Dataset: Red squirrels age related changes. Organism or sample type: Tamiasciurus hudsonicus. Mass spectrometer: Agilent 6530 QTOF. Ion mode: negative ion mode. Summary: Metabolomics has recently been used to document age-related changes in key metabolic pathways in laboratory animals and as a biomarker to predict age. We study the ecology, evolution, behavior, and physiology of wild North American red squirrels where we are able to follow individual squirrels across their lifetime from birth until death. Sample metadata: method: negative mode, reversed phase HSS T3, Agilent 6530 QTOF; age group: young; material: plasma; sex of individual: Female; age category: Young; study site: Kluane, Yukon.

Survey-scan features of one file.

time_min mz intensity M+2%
22.00 345.245 1.9e3 -
22.00 165.895 1.3e3 -
22.00 687.407 1.2e3 -
22.00 758.265 1.2e3 -
22.00 684.262 1.2e3 -
22.01 700.308 6.5e3 -
22.01 650.278 6.4e3 -
22.01 694.287 3.1e3 -
22.01 635.415 2.4e3 -
22.01 768.294 2.1e3 -
22.01 279.230 1.9e3 -
22.01 762.274 1.7e3 -
22.02 636.261 7.4e3 16
22.02 504.310 6.9e3 -
22.02 592.327 3.2e3 -
22.02 712.263 1.9e3 -
22.02 636.408 1.3e3 -
22.03 384.231 3.2e3 -
22.03 836.545 2.3e3 -
22.03 649.393 1.9e3 -
22.03 132.868 1.8e3 -
22.03 129.937 5.0e3 -
22.03 173.926 4.7e3 -
22.03 361.237 3.4e3 -
22.03 337.238 2.1e3 -
22.03 319.224 1.7e3 -
22.03 899.586 1.5e3 -
22.03 179.055 1.5e3 -
22.03 159.946 1.3e3 -
22.03 215.033 1.2e3 -
22.03 263.165 1.2e3 -
22.04 544.268 7.3e3 -
22.04 314.120 6.3e3 -
22.04 656.319 5.9e3 -
22.04 594.304 4.7e3 -
22.04 957.594 3.0e3 -
22.04 117.928 2.4e3 -
22.04 719.433 2.3e3 -
22.04 128.949 2.2e3 -
22.04 689.392 2.1e3 -
22.04 674.272 2.0e3 -
22.04 953.560 1.9e3 -
22.04 98.939 1.9e3 -
22.04 368.245 1.7e3 -
22.04 660.264 1.7e3 -
22.04 646.289 1.6e3 50
22.04 584.279 1.6e3 -
22.04 604.301 1.6e3 -
22.04 466.295 1.6e3 -
22.04 724.304 1.5e3 -
22.04 598.247 1.4e3 -
22.04 118.926 1.4e3 -
22.05 381.260 6.6e3 -
22.05 131.944 5.8e3 -
22.05 685.393 4.2e3 -
22.05 653.383 3.0e3 -
22.05 517.289 2.9e3 -
22.05 379.261 2.2e3 -
22.05 576.204 2.2e3 -
22.05 285.119 2.1e3 -
22.05 438.259 1.9e3 -
22.05 534.239 1.7e3 -
22.05 603.307 1.5e3 -
22.05 675.355 1.4e3 -
22.05 662.291 1.2e3 -
22.06 977.562 3.8e3 -
22.06 163.897 3.7e3 -
22.06 981.595 3.2e3 -
22.06 119.908 2.6e3 -
22.06 680.308 1.4e3 -
22.06 498.317 1.4e3 -
22.06 303.232 1.4e3 -
22.06 704.245 1.3e3 -
22.06 115.921 1.2e3 -
22.06 753.396 1.2e3 -
22.07 558.238 4.2e3 -
22.07 600.205 4.0e3 -
22.07 279.164 1.9e3 -
22.07 560.241 1.7e3 -
22.07 626.224 1.3e3 -
22.08 552.330 5.8e3 -
22.08 136.892 2.1e3 -
22.08 407.286 1.7e3 -
22.08 164.925 1.2e3 -
22.09 174.955 5.4e3 -
22.09 542.283 1.5e3 -
22.09 192.929 1.3e3 -
22.10 335.220 4.0e3 -
22.10 309.174 3.0e3 -
22.10 389.162 2.0e3 -
22.10 575.359 2.0e3 -
22.10 132.940 2.0e3 -
22.10 146.926 1.6e3 -
22.10 242.943 1.5e3 -
22.11 886.554 4.6e3 16
22.11 333.220 2.6e3 -
22.11 365.231 2.5e3 -
22.11 690.277 1.9e3 -
22.11 134.865 1.7e3 -
22.11 354.114 1.3e3 -
22.11 426.169 1.3e3 -
22.11 311.254 1.2e3 -
22.12 636.261 7.8e3 -
22.12 622.294 6.6e3 -
22.12 700.306 6.1e3 -
22.12 225.186 4.5e3 -
22.12 840.509 3.6e3 -
22.12 694.287 2.8e3 -
22.12 816.572 2.7e3 -
22.12 269.211 2.5e3 -
22.12 150.934 1.4e3 -
22.12 349.236 1.4e3 -
22.13 227.201 7.1e3 -
22.13 433.238 3.3e3 -
22.13 790.526 3.1e3 -
22.13 213.186 2.3e3 -
22.13 447.191 2.8e3 -
22.13 401.161 1.5e3 -
22.13 699.433 1.5e3 -
22.14 701.450 7.5e3 45
22.14 382.182 5.2e3 -
22.15 386.198 4.3e3 -
22.15 399.187 3.2e3 -
22.15 652.437 2.5e3 -
22.15 866.589 2.3e3 -
22.15 653.442 2.0e3 -
22.15 341.215 1.2e3 -
22.17 798.524 3.1e3 -
22.17 528.307 2.5e3 -
22.17 602.302 2.2e3 -
22.17 279.232 2.1e3 -
22.17 822.527 1.2e3 -
22.18 544.267 6.5e3 -
22.18 953.564 4.5e3 22
22.18 977.565 3.8e3 -
22.18 249.183 2.7e3 -
22.18 576.203 2.5e3 -
22.18 440.189 1.4e3 -
22.18 674.277 1.4e3 -
22.18 488.346 1.3e3 -
22.18 295.228 4.2e3 -
22.18 568.271 4.1e3 -
22.18 600.202 1.2e3 -
22.19 480.313 5.9e3 -
22.19 626.278 4.9e3 14
22.19 431.315 2.2e3 -
22.19 592.270 1.7e3 -
22.19 255.232 1.2e3 -
22.19 428.187 1.1e3 -
22.20 614.344 5.7e3 -
22.20 598.291 3.8e3 -
22.20 816.511 3.5e3 -
22.20 333.220 3.5e3 -
22.20 670.290 1.5e3 -
22.20 351.252 1.3e3 -
22.21 397.291 2.1e3 -
22.21 947.602 1.7e3 -
22.21 599.304 1.6e3 -
22.21 357.216 1.4e3 -
22.22 526.295 5.5e3 -
22.22 349.237 1.7e3 -
22.22 427.195 1.6e3 -
22.22 319.158 1.4e3 -
22.22 520.265 1.3e3 -
22.22 690.274 1.2e3 -
22.23 257.212 4.7e3 -
22.23 134.892 3.3e3 -
22.23 342.116 2.8e3 -
22.23 281.172 2.3e3 -
22.23 464.282 2.2e3 -
22.23 620.319 2.1e3 -
22.23 309.176 1.9e3 -
22.23 361.120 1.4e3 -
22.23 514.304 1.3e3 -
22.23 380.263 1.2e3 -
22.23 332.085 1.5e3 -
22.23 347.255 1.3e3 -
22.24 580.318 6.9e3 37
22.24 119.908 1.8e3 -
22.24 192.928 1.5e3 -
22.24 583.313 1.2e3 -
22.25 389.162 3.3e3 -
22.25 658.332 3.2e3 -
22.25 128.950 1.8e3 -
22.25 117.928 1.7e3 -
22.25 98.939 1.6e3 -
22.25 102.948 1.5e3 -
22.25 393.284 1.4e3 -
22.25 463.287 1.3e3 -
22.26 381.260 5.4e3 -
22.26 174.955 4.6e3 -
22.26 681.385 4.1e3 -
22.26 369.239 3.0e3 -
22.26 551.359 2.9e3 -
22.26 279.166 2.0e3 -
22.26 180.973 1.3e3 -
22.26 164.925 1.2e3 -
22.27 163.897 2.5e3 -
22.27 248.961 2.2e3 -
22.27 136.892 1.8e3 -
